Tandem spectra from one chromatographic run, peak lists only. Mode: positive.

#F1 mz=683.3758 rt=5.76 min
<peaks>
656.0780	0.05
630.8585	0.05
354.1790	0.10
352.1837	0.13
245.1131	0.07
243.1179	0.22
207.1415	0.16
205.1445	0.19
185.1593	0.20
183.1623	0.19
177.2132	0.05
168.8513	0.05
134.0522	0.84
132.0552	1.00
96.0788	0.13
74.0971	0.89
50.0240	0.05
</peaks>

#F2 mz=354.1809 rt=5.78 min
<peaks>
303.3378	0.07
217.7621	0.13
134.0526	0.45
132.0558	0.24
96.0789	0.20
74.0971	1.00
73.8784	0.04
</peaks>

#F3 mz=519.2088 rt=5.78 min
<peaks>
469.9156	0.04
303.3316	0.05
217.9226	0.07
217.8970	0.20
185.1594	0.05
183.1621	0.15
177.1755	0.04
122.9558	0.04
74.0971	1.00
</peaks>

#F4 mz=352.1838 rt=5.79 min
<peaks>
334.0077	0.01
303.3405	0.03
134.0523	0.22
132.0552	0.48
96.0787	0.18
74.0971	1.00
64.0160	0.01
57.0704	0.01
</peaks>

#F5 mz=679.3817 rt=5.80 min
<peaks>
352.1855	0.07
350.1879	0.07
303.3221	0.02
243.1185	0.06
241.1214	0.14
218.1612	0.02
218.1353	0.06
207.1411	0.03
205.1445	0.14
185.1589	0.05
183.1624	0.20
173.0812	0.02
147.1850	0.04
134.0522	0.19
132.0552	1.00
101.0601	0.02
96.0790	0.10
74.0971	0.58
</peaks>

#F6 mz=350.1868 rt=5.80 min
<peaks>
303.3575	0.01
303.3223	0.02
289.0462	0.01
286.1069	0.02
132.0552	0.72
96.0788	0.16
74.9541	0.01
74.0970	1.00
57.0708	0.02
</peaks>

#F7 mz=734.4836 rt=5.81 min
<peaks>
405.2882	0.02
403.2921	0.02
303.3248	0.02
296.2245	0.01
294.2242	0.04
292.2295	0.01
186.1630	0.01
185.1594	0.47
184.1658	0.04
183.1625	0.53
147.1858	0.13
75.1004	0.03
74.0971	1.00
57.0706	0.01
</peaks>

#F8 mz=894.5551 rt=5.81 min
<peaks>
405.2932	0.04
403.2903	0.17
401.2921	0.12
326.8261	0.03
303.3329	0.04
294.2254	0.03
292.2277	0.08
254.3013	0.03
217.9231	0.18
185.1592	0.25
184.1654	0.04
183.1625	1.00
147.1863	0.13
137.9107	0.03
132.1680	0.03
126.8764	0.03
81.0346	0.03
74.0971	0.80
</peaks>

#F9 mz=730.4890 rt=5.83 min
<peaks>
403.2906	0.02
401.2939	0.02
294.2250	0.02
292.2284	0.04
217.2760	0.02
185.1593	0.16
183.1623	0.83
147.1856	0.13
74.0971	1.00
57.0706	0.01
</peaks>

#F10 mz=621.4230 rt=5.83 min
<peaks>
185.1594	0.12
183.1624	0.50
147.1857	0.09
74.0971	1.00
57.0706	0.01
</peaks>

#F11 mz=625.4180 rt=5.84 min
<peaks>
303.3358	0.01
186.1620	0.02
185.1595	0.37
184.1651	0.02
183.1625	0.23
147.1856	0.09
75.1004	0.04
74.0971	1.00
</peaks>

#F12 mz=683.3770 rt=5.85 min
<peaks>
403.8438	0.06
354.1799	0.14
352.1858	0.11
303.3192	0.09
245.1151	0.08
243.1180	0.17
207.1414	0.09
205.1448	0.10
185.1593	0.12
183.1632	0.26
134.0521	0.88
132.0552	1.00
96.0788	0.14
74.0971	0.98
69.9658	0.06
</peaks>

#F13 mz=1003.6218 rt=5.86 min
<peaks>
660.4741	0.05
629.5639	0.06
403.2903	0.17
401.2929	0.21
349.9283	0.06
303.3351	0.15
292.2280	0.09
275.8927	0.07
217.2619	0.41
217.2369	0.12
185.1594	0.26
183.1626	1.00
147.1852	0.11
74.0970	0.50
</peaks>

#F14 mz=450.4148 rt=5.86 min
<peaks>
319.0137	0.06
303.3137	0.14
223.7597	0.05
74.0971	1.00
57.0704	0.10
</peaks>

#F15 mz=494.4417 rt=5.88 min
<peaks>
303.3301	0.05
220.7069	0.12
83.5515	0.04
74.0970	1.00
57.0706	0.13
</peaks>

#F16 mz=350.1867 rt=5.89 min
<peaks>
303.3435	0.02
266.8198	0.02
213.9423	0.02
132.0552	0.70
131.0530	0.01
96.0788	0.17
74.0971	1.00
</peaks>

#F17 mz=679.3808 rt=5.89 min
<peaks>
352.1817	0.09
352.1393	0.01
350.1867	0.08
243.1174	0.07
241.1210	0.10
219.2487	0.07
207.1413	0.03
205.1444	0.14
185.1589	0.05
183.1623	0.22
169.0226	0.02
147.1855	0.04
142.9590	0.02
134.0520	0.20
132.0552	1.00
130.8875	0.01
96.0789	0.10
74.0971	0.57
</peaks>

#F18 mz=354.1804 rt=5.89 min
<peaks>
303.3450	0.06
303.3101	0.09
134.0524	0.50
132.0550	0.25
96.0788	0.14
74.0971	1.00
64.0964	0.04
52.0455	0.04
51.0138	0.04
</peaks>

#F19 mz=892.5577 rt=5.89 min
<peaks>
563.4424	0.05
487.7493	0.05
403.2893	0.11
401.2943	0.25
303.3333	0.08
292.2269	0.08
218.1436	0.31
203.9653	0.05
185.1598	0.13
183.1624	1.00
147.1859	0.14
74.0971	0.88
</peaks>

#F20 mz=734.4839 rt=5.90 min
<peaks>
405.2895	0.02
403.2921	0.01
296.2228	0.01
294.2246	0.03
218.1256	0.04
186.1630	0.02
185.1594	0.51
184.1659	0.03
183.1624	0.52
147.1856	0.12
75.1004	0.02
74.0971	1.00
57.0708	0.01
</peaks>

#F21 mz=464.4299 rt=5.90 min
<peaks>
303.3374	0.12
280.2581	0.07
100.1025	0.06
74.0971	1.00
58.0017	0.06
57.0706	0.06
</peaks>

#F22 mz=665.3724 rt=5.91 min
<peaks>
612.0341	0.06
526.4794	0.07
470.8928	0.05
342.6667	0.05
229.1107	0.14
227.1120	0.16
211.7836	0.06
207.0889	0.05
183.1632	0.12
142.0082	0.06
129.8833	0.05
128.1169	0.05
74.0971	1.00
59.0499	0.06
57.0706	0.07
</peaks>

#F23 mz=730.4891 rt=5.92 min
<peaks>
403.2913	0.03
401.2928	0.02
294.2248	0.02
292.2282	0.05
185.1594	0.19
184.1659	0.01
183.1624	0.92
147.1857	0.13
74.0971	1.00
57.0707	0.01
</peaks>

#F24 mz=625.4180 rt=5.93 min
<peaks>
303.3336	0.02
202.9912	0.01
186.1625	0.02
185.1594	0.38
184.1649	0.02
183.1626	0.24
147.1858	0.08
75.1003	0.02
74.0971	1.00
57.0705	0.01
</peaks>

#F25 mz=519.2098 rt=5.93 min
<peaks>
366.2195	0.06
303.3296	0.12
183.1621	0.19
173.0888	0.05
80.9484	0.06
79.0884	0.04
74.0971	1.00
65.9591	0.04
</peaks>

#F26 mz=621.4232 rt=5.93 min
<peaks>
185.1594	0.13
183.1624	0.54
147.1856	0.10
74.0971	1.00
57.0706	0.01
</peaks>

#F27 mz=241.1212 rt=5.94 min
<peaks>
173.1741	0.02
132.0554	0.24
96.0787	0.16
77.0398	0.02
74.0971	1.00
55.0372	0.02
</peaks>

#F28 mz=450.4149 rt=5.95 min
<peaks>
303.3186	0.09
279.0508	0.04
218.1700	0.24
129.9884	0.06
74.0971	1.00
57.0706	0.10
</peaks>

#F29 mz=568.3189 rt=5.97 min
<peaks>
303.3278	0.03
241.1200	0.04
220.1310	0.06
220.1062	0.05
205.1445	0.07
186.1148	0.02
183.1627	0.12
132.0552	1.00
114.1132	0.02
96.0788	0.09
74.0971	0.70
57.0704	0.03
</peaks>

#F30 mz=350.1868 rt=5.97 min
<peaks>
303.3210	0.03
302.8505	0.01
276.1386	0.01
171.1969	0.01
132.0552	0.69
96.0788	0.17
74.0971	1.00
57.0706	0.02
</peaks>

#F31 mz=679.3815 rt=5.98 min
<peaks>
352.1854	0.08
350.1864	0.06
279.7281	0.02
243.1183	0.06
241.1204	0.13
219.2648	0.07
219.2384	0.04
205.1447	0.14
185.7951	0.02
185.1595	0.04
183.1623	0.20
173.0832	0.02
147.1850	0.04
134.0522	0.17
132.0552	1.00
96.0785	0.06
74.0971	0.54
62.0190	0.02
</peaks>

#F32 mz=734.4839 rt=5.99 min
<peaks>
405.2903	0.02
403.2891	0.02
303.3219	0.01
294.2252	0.04
218.1167	0.07
186.1623	0.02
185.1594	0.46
184.1657	0.04
183.1624	0.48
147.1858	0.12
75.1003	0.03
74.0971	1.00
57.0706	0.02
</peaks>

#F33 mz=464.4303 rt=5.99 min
<peaks>
221.0304	0.20
176.0698	0.05
74.0971	1.00
61.9960	0.05
60.9999	0.05
57.0704	0.10
</peaks>

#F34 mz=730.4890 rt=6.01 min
<peaks>
403.2920	0.02
401.2939	0.03
303.3199	0.01
294.2239	0.02
292.2278	0.04
185.1594	0.17
184.1656	0.01
183.1624	0.89
147.1857	0.14
74.0971	1.00
57.0708	0.01
</peaks>

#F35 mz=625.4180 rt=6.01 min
<peaks>
514.1639	0.02
468.8980	0.02
303.3340	0.02
185.1596	0.34
183.1623	0.25
147.1861	0.08
129.9878	0.02
97.1299	0.01
75.1003	0.04
74.0971	1.00
57.0707	0.02
</peaks>

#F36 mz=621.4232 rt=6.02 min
<peaks>
220.2544	0.01
220.2300	0.01
185.1594	0.15
183.1624	0.55
147.1856	0.11
74.0971	1.00
57.0707	0.01
</peaks>

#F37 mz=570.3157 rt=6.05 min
<peaks>
241.1210	0.06
220.0815	0.12
205.1443	0.09
198.1877	0.02
183.1617	0.10
177.1126	0.05
134.0523	0.27
133.0857	0.17
132.0552	1.00
96.0788	0.14
89.0601	0.27
84.9067	0.02
74.0971	0.78
</peaks>

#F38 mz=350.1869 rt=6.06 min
<peaks>
303.3437	0.03
303.3121	0.02
241.8422	0.02
132.0553	0.71
96.0790	0.17
74.0971	1.00
63.8871	0.02
57.0704	0.02
</peaks>

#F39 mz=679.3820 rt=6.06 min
<peaks>
512.7382	0.03
490.4681	0.03
367.2975	0.03
352.1818	0.06
350.1852	0.08
243.1169	0.04
241.1204	0.11
219.2560	0.13
207.1409	0.03
205.1435	0.15
185.1596	0.04
183.1620	0.18
147.1853	0.04
134.0523	0.20
132.0553	1.00
96.0787	0.07
74.0970	0.56
51.9937	0.02
</peaks>

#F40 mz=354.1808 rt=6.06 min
<peaks>
303.2201	0.06
198.8131	0.06
134.0520	0.45
132.0548	0.25
96.0788	0.16
90.9769	0.06
80.9486	0.05
74.0971	1.00
69.9959	0.04
</peaks>

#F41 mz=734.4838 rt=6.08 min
<peaks>
676.3345	0.02
417.2671	0.02
405.2862	0.02
375.0587	0.02
303.3297	0.02
294.2260	0.03
218.1289	0.09
185.1593	0.45
184.1649	0.02
183.1622	0.51
147.1858	0.13
133.9243	0.02
75.1002	0.02
74.0970	1.00
</peaks>

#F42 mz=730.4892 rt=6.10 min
<peaks>
403.2916	0.02
401.2952	0.02
303.3187	0.02
294.2258	0.03
292.2268	0.05
185.1593	0.19
183.1624	0.97
147.1857	0.15
80.9485	0.01
74.0971	1.00
57.0706	0.01
</peaks>

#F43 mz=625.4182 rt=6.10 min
<peaks>
226.9512	0.04
222.1415	0.11
203.0061	0.03
185.1596	0.43
183.1622	0.25
147.1853	0.10
129.9870	0.04
74.0971	1.00
</peaks>

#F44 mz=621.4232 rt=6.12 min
<peaks>
220.2381	0.02
185.1594	0.13
183.1624	0.47
147.1859	0.09
74.0971	1.00
57.0708	0.01
</peaks>

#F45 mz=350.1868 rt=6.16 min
<peaks>
303.3292	0.05
281.0137	0.02
145.9435	0.02
132.0553	0.73
103.9303	0.02
96.0787	0.18
80.0401	0.02
74.0971	1.00
64.9611	0.02
57.0707	0.03
</peaks>

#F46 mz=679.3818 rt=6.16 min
<peaks>
643.4783	0.04
558.2809	0.05
380.0034	0.03
352.1831	0.09
350.1889	0.08
303.3375	0.05
243.1183	0.06
241.1209	0.15
218.0607	0.04
217.8661	0.25
205.1439	0.18
185.1590	0.06
183.1622	0.21
147.1856	0.06
134.0522	0.20
132.0552	1.00
96.0788	0.10
74.0970	0.65
</peaks>

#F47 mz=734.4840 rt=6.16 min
<peaks>
686.7186	0.04
638.7313	0.03
607.5363	0.03
427.2229	0.03
303.3260	0.04
294.2280	0.04
217.9857	0.23
185.1594	0.48
183.1625	0.48
147.1859	0.11
129.9886	0.03
95.0929	0.03
74.0971	1.00
58.0004	0.03
57.0706	0.03
</peaks>

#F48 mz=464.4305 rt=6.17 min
<peaks>
303.3270	0.09
278.8745	0.06
204.9274	0.06
143.1444	0.05
86.8633	0.06
74.0971	1.00
57.0704	0.11
</peaks>

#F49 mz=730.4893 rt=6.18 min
<peaks>
622.8359	0.02
525.7968	0.01
401.2955	0.02
303.3385	0.04
294.2233	0.03
292.2276	0.04
216.9226	0.03
195.9297	0.02
192.9747	0.01
185.1595	0.16
183.1624	0.76
147.1858	0.13
80.9483	0.04
78.8703	0.01
74.0971	1.00
64.9129	0.01
54.9979	0.01
</peaks>

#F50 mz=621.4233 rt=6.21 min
<peaks>
500.0710	0.01
498.1756	0.01
220.2490	0.04
197.0699	0.01
185.1595	0.10
183.1623	0.45
147.1856	0.11
132.1436	0.01
74.0971	1.00
57.0706	0.01
</peaks>

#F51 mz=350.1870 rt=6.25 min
<peaks>
303.3298	0.06
182.0839	0.03
132.0553	0.63
96.0788	0.21
80.9478	0.02
74.0971	1.00
</peaks>

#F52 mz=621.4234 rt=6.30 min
<peaks>
220.2401	0.15
202.8833	0.04
185.1596	0.17
183.1625	0.65
181.8603	0.04
172.1442	0.04
147.1859	0.14
74.0971	1.00
</peaks>

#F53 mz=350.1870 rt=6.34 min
<peaks>
303.3290	0.17
301.1167	0.04
132.0552	0.71
96.0788	0.19
74.0971	1.00
64.0715	0.03
</peaks>

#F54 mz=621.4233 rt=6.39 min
<peaks>
621.4219	0.03
605.9482	0.03
303.3170	0.06
217.2566	0.06
217.2311	0.26
185.1597	0.14
183.1624	0.50
147.1850	0.11
118.0116	0.03
74.0971	1.00
</peaks>

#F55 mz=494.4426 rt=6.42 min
<peaks>
303.3548	0.05
303.3185	0.12
106.0864	0.05
74.0971	1.00
57.0706	0.09
</peaks>

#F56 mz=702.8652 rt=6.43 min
<peaks>
336.9160	0.05
303.3546	0.06
303.3185	0.13
264.9529	0.05
226.9765	0.07
226.9512	1.00
226.9267	0.09
192.1486	0.05
172.0146	0.05
158.9641	0.64
134.9411	0.05
133.0858	0.05
129.9877	0.12
90.9771	0.74
89.0601	0.10
80.9485	0.05
79.1051	0.04
</peaks>

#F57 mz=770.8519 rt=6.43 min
<peaks>
711.8674	0.06
648.6750	0.07
362.9253	0.10
303.3357	0.17
265.9623	0.09
226.9516	1.00
158.9642	0.62
129.9874	0.16
109.8511	0.05
103.8521	0.07
90.9773	0.63
74.0968	0.12
59.0498	0.07
</peaks>

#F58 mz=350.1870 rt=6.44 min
<peaks>
224.2537	0.04
207.9736	0.04
184.8914	0.04
132.0552	0.68
127.8349	0.05
116.8523	0.04
96.0784	0.15
93.0970	0.04
74.0971	1.00
</peaks>

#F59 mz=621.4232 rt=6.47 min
<peaks>
185.1597	0.12
183.1624	0.44
147.1857	0.09
144.1481	0.05
80.9485	0.05
74.0970	1.00
</peaks>

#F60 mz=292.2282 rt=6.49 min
<peaks>
98.9631	0.04
81.0042	0.04
80.9484	0.11
74.0971	1.00
59.0155	0.05
</peaks>

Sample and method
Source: Bacillus subtilis
Treatment: sulfadimethoxine
Dataset: ChemProp2-Xenobiotic Metabolism
Keywords: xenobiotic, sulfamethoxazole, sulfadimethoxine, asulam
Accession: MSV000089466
